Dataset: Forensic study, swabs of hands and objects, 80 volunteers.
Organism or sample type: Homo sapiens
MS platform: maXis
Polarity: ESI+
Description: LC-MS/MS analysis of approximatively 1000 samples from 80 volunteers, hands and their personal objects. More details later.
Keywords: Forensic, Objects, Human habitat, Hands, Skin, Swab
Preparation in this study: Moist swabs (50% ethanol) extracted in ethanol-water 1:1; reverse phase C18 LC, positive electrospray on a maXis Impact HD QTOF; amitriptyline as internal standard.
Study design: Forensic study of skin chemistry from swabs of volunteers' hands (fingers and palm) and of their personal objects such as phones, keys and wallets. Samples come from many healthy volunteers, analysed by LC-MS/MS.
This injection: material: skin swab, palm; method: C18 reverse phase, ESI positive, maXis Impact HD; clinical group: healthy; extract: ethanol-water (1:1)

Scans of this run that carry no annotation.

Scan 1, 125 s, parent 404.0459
404.048:100 304.979:62 177.059:22 305.974:18 343.875:17 157.009:15 249.099:15 332.122:15 235.074:14 359.102:14 123.049:13 283.179:13 226.247:13 273.117:13 344.111:13 381.214:13 199.010:12 322.120:12 294.141:12 392.013:12 245.177:11 284.006:11 385.054:11 151.087:11 219.095:11 246.115:11 300.176:11 178.077:11

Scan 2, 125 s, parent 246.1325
132.026:100 187.095:85 167.099:80 173.093:78 200.129:77 246.130:70 135.049:68 154.936:60 116.002:59 213.145:56 231.132:56 179.022:55 185.173:55 109.080:53 121.060:51 185.111:51 229.202:49 218.075:46 181.012:44 143.987:36 227.978:34 187.804:19 120.937:7

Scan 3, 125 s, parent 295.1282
120.079:100 295.132:75 167.097:71 233.043:66 232.112:64 166.092:58 268.127:57 276.264:52 136.074:51 204.988:51 273.005:50 180.913:49 199.033:48 235.138:48 281.119:46 226.869:45 272.126:42 277.150:42 115.037:40 229.988:40 186.089:39 135.144:38 131.050:37 227.025:36 259.042:35 183.064:34 242.093:32 193.013:25

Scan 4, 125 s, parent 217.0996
217.100:100 183.101:97 144.078:70 181.095:52 99.039:48 75.024:47 101.059:46 127.080:45 125.100:44 97.112:40 145.026:40 174.958:40 195.051:40 160.045:34 164.994:33 114.088:32 125.138:32 130.057:32 138.090:32 113.984:31 142.998:30 144.015:30 198.021:30 143.070:29 201.110:29 207.051:25 200.018:24 180.943:21

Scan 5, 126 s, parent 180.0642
105.033:100 145.091:50 127.976:42 163.936:41 139.960:30 162.007:28 151.070:7

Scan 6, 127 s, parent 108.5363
98.510:100 77.995:22 87.007:20 86.005:5

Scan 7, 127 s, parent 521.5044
498.488:100 507.472:60 355.158:48 510.008:46 498.544:40 508.106:37 312.186:35 263.253:32 404.185:29 170.052:28 363.993:28 236.145:28 179.084:27 223.097:26 258.956:26 241.145:25 332.916:25 337.110:25 433.919:25 453.964:21 486.365:21 505.055:21 363.822:17 292.109:14 324.250:14 312.861:13 328.682:12 489.720:11

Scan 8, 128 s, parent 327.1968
280.165:100 283.174:87 133.084:83 327.196:70 156.093:64 281.179:61 217.140:60 285.290:58 192.033:57 136.086:55 259.093:55 287.092:54 213.154:53 185.019:50 284.165:50 278.827:49 160.964:48 99.039:47 121.095:45 124.989:45 253.147:45 301.051:44 110.074:41 267.099:41 283.035:41 107.046:40 170.166:40 151.107:37

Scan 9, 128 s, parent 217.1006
217.100:100 183.098:67 180.109:54 177.038:52 144.046:52 151.095:44 201.099:44 184.112:42 155.109:37 189.089:36 121.925:35 144.077:35 183.032:33 145.081:29 135.079:28 174.952:27 134.009:26 183.131:25 100.112:24 99.047:23 155.069:22 156.078:20 201.161:18 89.083:14 144.168:9 80.095:4

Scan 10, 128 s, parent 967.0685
921.996:100 575.047:35 923.000:35 682.509:30 532.366:26 544.934:26 762.154:24 760.322:23 257.030:22 635.306:22 134.101:21 375.032:21 390.039:21 562.659:21 585.977:20 305.121:19 349.048:18 688.103:18 809.188:18 901.978:18 925.569:18 373.056:18 464.387:18 639.105:18 728.063:18 930.099:18 431.959:16 507.748:16

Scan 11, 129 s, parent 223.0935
223.095:100 151.041:16 141.952:15 166.055:13 173.130:13 81.110:13 189.130:12 85.069:12 159.974:12 181.071:11 129.087:11 187.850:11 205.086:11 110.068:11 198.988:11 109.096:10 123.076:10 217.037:10 149.093:10 190.041:9 203.029:8 182.980:7 97.995:5 119.908:5 161.926:4

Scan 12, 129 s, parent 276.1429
162.041:100 202.084:70 116.037:65 248.222:61 212.910:56 169.055:52 273.140:46 257.148:42 176.043:42 181.127:42 219.051:41 259.122:41 276.141:41 198.898:39 147.070:36 272.050:36 132.062:35 187.099:35 201.065:35 215.059:35 233.990:32 230.138:32 216.914:31 193.079:22 222.080:10 231.147:10 193.120:8 116.084:6

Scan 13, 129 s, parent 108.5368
98.511:100 99.019:34 98.011:28 89.509:24 97.031:21 99.655:16

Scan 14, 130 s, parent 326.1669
280.149:100 291.081:78 210.094:77 264.180:76 133.083:73 149.030:73 116.071:71 171.096:70 132.975:69 223.062:66 196.985:64 222.015:64 119.084:63 175.029:63 88.918:61 205.082:61 215.109:61 272.165:61 203.114:60 303.294:60 280.172:59 291.855:56 262.160:54 307.173:54 89.056:52 309.071:51 257.091:48 178.116:47

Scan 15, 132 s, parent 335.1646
335.160:100 223.094:60 275.069:38 150.063:36 271.104:36 122.968:33 305.093:32 292.075:32 106.051:29 333.086:29 190.069:28 117.077:28 137.061:28 141.957:28 156.964:28 228.164:27 193.123:27 165.042:26 273.093:26 311.053:25 271.058:24 213.168:24 316.079:23 320.306:22 220.244:20 255.064:19 288.097:18 298.120:18

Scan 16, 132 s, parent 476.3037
459.288:100 341.068:62 133.090:59 196.090:51 428.051:49 433.075:48 244.058:47 441.150:46 415.238:46 267.174:45 241.009:42 103.041:41 277.133:41 209.078:40 223.103:39 317.116:39 321.139:39 460.280:39 359.113:38 431.219:38 89.062:36 199.069:36 341.123:36 393.186:36 177.117:35 193.084:34 354.435:34 453.176:34

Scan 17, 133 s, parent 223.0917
223.091:100 167.025:13 96.939:11 192.138:11 163.087:10 200.001:10 120.075:10 149.027:10 159.971:9 206.100:9 200.972:8 129.992:8 205.082:8 188.229:7 201.077:7 205.102:7 182.991:6 207.163:6 206.023:6 142.953:6 151.073:5 111.046:4 202.016:4 205.170:1

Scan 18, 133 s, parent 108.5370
98.513:100 89.509:68 86.501:63 95.514:52 97.525:51 87.005:24 86.414:19

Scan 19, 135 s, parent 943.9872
943.986:100 399.955:45 297.025:44 922.003:36 391.985:30 231.038:30 249.099:27 778.944:27 395.990:26 430.922:25 636.057:25 921.961:25 710.045:23 343.027:23 663.049:23 701.085:23 832.944:22 230.935:22 904.970:22 253.796:21 656.106:20 336.111:20 307.072:19 416.190:19 486.141:19 835.879:19 598.583:18 692.029:17

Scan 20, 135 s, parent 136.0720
136.072:100 101.946:38 107.087:19

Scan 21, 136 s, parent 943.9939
943.992:100 400.031:24 452.009:22 355.206:21 696.109:19 381.189:19 601.705:19 831.012:18 770.639:17 901.968:17 114.104:17 520.122:16 905.694:16 639.817:16 760.787:15 343.119:15 409.127:14 459.052:13 727.633:13 623.609:13 435.075:12 543.078:12 677.956:12 604.879:12 704.003:12 413.271:11 628.200:11 835.131:11

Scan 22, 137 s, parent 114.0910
114.091:100 113.958:12 113.990:12 113.032:9

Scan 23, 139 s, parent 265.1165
265.118:100 91.053:74 109.059:61 213.090:60 173.114:59 83.057:58 135.076:53 244.151:52 154.908:51 130.048:50 180.016:44 158.990:41 207.108:40 132.051:39 247.098:39 183.042:38 175.073:36 184.033:31 187.980:17

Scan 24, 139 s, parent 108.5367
98.510:100 108.538:53 98.017:46

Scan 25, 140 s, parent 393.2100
393.204:100 330.099:38 209.052:35 319.218:33 255.083:31 295.096:30 167.027:28 279.165:27 273.031:26 243.121:26 261.103:25 345.129:25 321.064:25 327.162:25 149.025:22 231.007:22 247.092:22 330.153:22 353.084:22 257.084:21 179.091:21 253.112:21 374.047:20 347.181:20 310.884:19 335.189:19 151.021:19 331.053:19

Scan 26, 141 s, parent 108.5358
98.513:100 97.515:66 99.514:42 82.991:38 99.490:15

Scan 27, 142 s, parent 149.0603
132.003:100 126.008:96 131.047:91 105.030:83 145.023:77 88.013:63 130.002:60 84.959:57

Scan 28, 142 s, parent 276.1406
116.034:100 254.112:64 89.058:52 123.085:49 162.037:47 169.086:46 207.131:44 221.062:43 246.133:42 151.082:41 140.103:40 172.095:40 236.044:40 242.144:40 249.071:39 172.996:38 88.041:36 196.132:36 209.794:36 235.045:36 189.034:35 231.140:35 109.063:34 204.095:34 247.085:34 239.049:33 159.025:32 205.076:32

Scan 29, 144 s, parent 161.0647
161.064:100 143.067:24 97.967:20 138.993:19 115.966:17 133.058:17 97.991:15 113.036:15 139.983:14 141.961:13 125.988:12 127.071:12 129.030:12 97.096:9 142.032:8 84.957:8 142.962:7 139.051:3

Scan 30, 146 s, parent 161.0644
161.067:100 139.050:63 126.039:39 125.057:33 143.993:32 115.959:29 117.036:26 118.960:26 145.088:25 143.951:24 141.958:24 100.995:20 84.955:19 97.973:19 142.061:19 105.069:16 114.085:13 122.013:9

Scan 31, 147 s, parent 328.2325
133.087:100 328.230:64 283.172:52 89.062:33 280.156:31 95.083:27 225.091:27 294.168:27 111.074:24 192.102:24 174.944:24 219.060:23 177.102:23 193.090:22 116.073:21 326.155:21 313.184:21 176.972:19 213.078:19 173.844:18 284.171:18 281.148:18 304.999:18 202.019:17 221.059:17 132.099:17 302.059:17 313.209:17

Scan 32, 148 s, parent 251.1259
251.123:100 109.063:49 217.049:46 191.022:43 217.134:36 197.113:33 218.063:33 170.991:32 188.147:31 217.113:31 215.126:31 205.116:28 117.088:28 90.982:27 163.021:25 191.002:24 231.002:24 173.077:23 188.043:22 227.034:9 164.050:4 175.113:4

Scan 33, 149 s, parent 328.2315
283.175:100 328.232:52 133.081:42 177.109:31 290.908:27 241.076:26 284.183:25 131.064:23 114.071:22 120.080:22 89.065:21 118.082:21 223.153:20 225.052:20 199.035:20 238.178:19 181.114:19 207.031:19 195.123:18 86.099:18 90.063:18 109.098:18 302.944:18 311.172:17 239.142:17 257.068:17 285.182:17 244.994:16

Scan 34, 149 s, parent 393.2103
393.208:100 149.018:31 280.169:21 350.121:19 271.061:17 367.075:17 225.073:16 332.114:16 337.111:16 182.094:16 243.096:16 195.067:16 178.050:15 279.125:15 287.116:15 332.897:15 239.019:14 283.259:14 354.221:14 260.044:14 318.058:14 373.129:14 211.133:13 219.057:13 325.213:13 285.166:13 292.048:12 331.180:12

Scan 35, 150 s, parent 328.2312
283.175:100 328.228:69 177.111:43 133.086:41 221.143:37 107.048:34 120.075:22 89.062:21 156.031:20 284.176:19 204.217:19 283.051:19 235.016:17 113.096:17 187.112:17 102.089:16 311.217:16 224.024:15 164.213:15 314.208:15 326.120:15 121.071:14 136.067:14 217.119:14 284.129:13 316.065:13 213.101:13 301.075:13

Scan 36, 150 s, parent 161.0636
161.063:100 113.035:15 100.993:13 149.992:12 107.085:11 113.967:11 135.053:11 141.093:11 84.962:10 97.971:10 140.037:10 143.998:10 139.048:9 84.898:9 125.985:9 136.949:9 142.960:9 77.001:8 98.105:8 106.993:8 114.096:5

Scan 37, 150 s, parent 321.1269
171.007:100 297.063:99 171.111:90 274.933:89 319.135:86 129.100:78 181.041:78 286.113:77 259.147:76 201.118:74 218.039:73 291.094:73 261.087:66 299.095:65 305.124:61 303.182:57 228.137:55 136.069:54 203.097:54 319.169:54 203.060:53 282.085:53 269.136:51 261.122:49 317.101:43 259.211:42 120.077:41 155.076:32

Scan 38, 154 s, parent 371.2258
371.222:100 327.203:49 328.209:46 103.037:36 157.013:35 357.208:33 89.076:32 168.988:31 233.158:29 266.145:28 89.061:27 324.188:27 358.187:27 133.088:26 264.170:26 309.218:26 325.202:26 107.090:26 177.112:26 227.987:26 336.144:25 369.107:25 185.084:24 357.273:24 235.056:23 283.169:23 326.190:23 147.123:23

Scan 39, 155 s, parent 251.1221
251.126:100 236.050:29 133.083:26 206.088:24 243.019:24 175.136:23 113.071:23 206.139:23 148.889:22 206.117:22 211.020:22 127.109:20 211.112:20 149.095:20 233.158:20 215.088:19 76.036:18 170.049:18 111.040:18 175.034:17 217.116:17 194.074:16 241.018:16 207.108:16 222.035:14 204.087:6

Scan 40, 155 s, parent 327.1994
327.197:100 133.087:61 177.113:43 286.267:24 283.166:23 89.058:21 189.037:18 309.186:17 325.169:17 167.037:16 118.090:15 267.037:15 259.086:15 103.059:14 239.151:14 114.053:14 282.095:13 88.044:13 191.059:13 133.108:13 255.274:13 251.038:12 309.120:12 140.148:12 266.118:12 134.092:12 208.096:12 173.095:12

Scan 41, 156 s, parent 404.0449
404.045:100 304.977:73 177.066:36 235.852:19 106.026:16 357.145:15 140.077:15 248.948:15 329.742:14 315.072:14 211.055:13 246.071:13 342.236:13 240.151:13 123.060:12 386.228:12 235.049:12 302.674:12 189.135:12 183.109:12 296.118:12 227.081:11 271.093:11 198.080:11 203.100:11 205.946:11 299.181:11 358.104:11

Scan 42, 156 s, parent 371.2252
133.085:100 371.222:93 89.059:44 177.115:44 110.053:40 327.203:38 237.142:34 309.193:32 184.014:31 125.084:31 303.138:30 313.244:29 351.089:29 211.063:28 251.139:28 89.073:28 271.152:28 238.104:28 341.240:28 283.171:27 329.210:27 327.259:27 355.211:27 145.076:25 118.861:24 309.053:24 297.025:24 278.050:23

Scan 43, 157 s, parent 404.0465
404.047:100 304.979:82 177.063:22 305.981:20 123.049:18 205.948:18 231.174:13 183.074:12 374.205:12 283.208:11 159.107:11 177.107:10 87.114:10 188.065:10 306.132:10 243.133:10 263.050:10 178.070:10 335.088:10 345.103:9 151.033:9 186.075:9 161.069:9 378.029:9 167.032:8 402.210:8 188.092:8 247.126:8

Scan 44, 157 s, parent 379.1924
291.064:100 186.173:85 293.078:83 358.254:83 363.200:81 218.909:74 139.054:71 138.040:70 335.295:70 340.088:67 161.067:65 295.151:63 319.172:62 339.245:59 360.184:57 377.372:56 199.135:55 306.995:55 173.127:54 213.165:54 331.213:54 185.073:52 237.145:51 248.062:51 277.143:51 377.160:51 347.148:50 137.061:49

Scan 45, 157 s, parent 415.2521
415.250:100 104.108:75 133.083:67 177.111:65 161.111:60 259.077:56 335.871:55 397.677:51 399.244:51 178.120:46 184.071:44 349.173:43 167.138:42 213.055:42 262.158:42 292.085:42 395.152:40 396.108:40 289.178:39 96.051:38 267.177:37 299.153:37 261.158:37 279.095:37 321.167:37 373.014:37 89.061:36 117.056:35

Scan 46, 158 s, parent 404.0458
404.050:100 304.977:77 177.067:30 266.982:15 178.071:14 182.929:13 222.074:12 232.184:11 209.124:11 267.115:11 183.075:11 181.210:10 285.102:10 299.167:10 124.115:9 169.089:9 179.079:9 203.097:9 205.957:9 367.895:9 385.194:9 259.135:9 133.092:9 161.070:9 99.043:9 402.238:9 363.197:9 149.078:9

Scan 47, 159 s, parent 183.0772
183.074:100 161.064:37 125.991:21 177.972:18 126.047:16 139.048:15 152.037:15 180.080:14 159.050:14 154.066:14 141.955:13 162.058:12 123.041:12 115.987:11 119.002:11 134.059:11 143.963:11 157.038:11 126.975:11 147.078:10 95.048:10 145.016:10 151.056:10 155.072:10 159.972:10 153.058:10 160.971:10 113.960:9

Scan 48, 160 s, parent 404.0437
304.977:100 404.047:98 177.065:34 305.978:30 178.068:28 161.069:20 402.166:15 265.078:14 118.054:12 274.077:12 238.116:12 179.073:11 371.073:11 283.128:11 183.069:11 314.039:11 374.266:11 248.948:10 123.051:10 306.968:10 217.154:10 244.110:10 160.067:10 286.180:10 401.248:10 180.915:10 271.057:10 184.090:10

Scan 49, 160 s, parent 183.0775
183.076:100 161.063:14 159.967:9 141.959:9 139.048:7 148.057:5 125.100:5 163.059:5 176.177:4 145.021:4 101.954:4 95.046:4 107.081:4 159.037:4 163.089:4 177.973:4 140.052:4 141.060:3 178.161:3 125.984:3 109.032:3 154.056:3 163.029:3 162.073:3 151.038:3 131.970:3 144.003:3 108.959:3

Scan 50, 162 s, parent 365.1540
363.162:100 282.079:28 198.055:28 208.065:25 193.054:25 346.186:25 251.092:25 242.204:24 227.057:24 246.012:23 271.169:23 107.069:22 242.087:21 113.077:20 253.163:20 302.107:20 324.185:20 120.080:19 181.049:19 303.065:19 334.291:19 298.051:19 305.152:19 306.165:18 322.101:18 205.088:18 227.105:18 189.048:18

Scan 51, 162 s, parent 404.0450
404.045:100 304.977:90 177.063:20 305.968:16 178.071:13 162.070:7 123.113:6 161.069:5 205.937:5 287.939:5 112.071:5 212.107:5 179.064:5 242.133:5 307.319:5 140.071:5 305.027:5 311.119:5 201.006:4 304.021:4 356.147:4 166.093:4 348.201:4 123.057:4 173.128:4 139.049:4 343.175:4 181.057:4
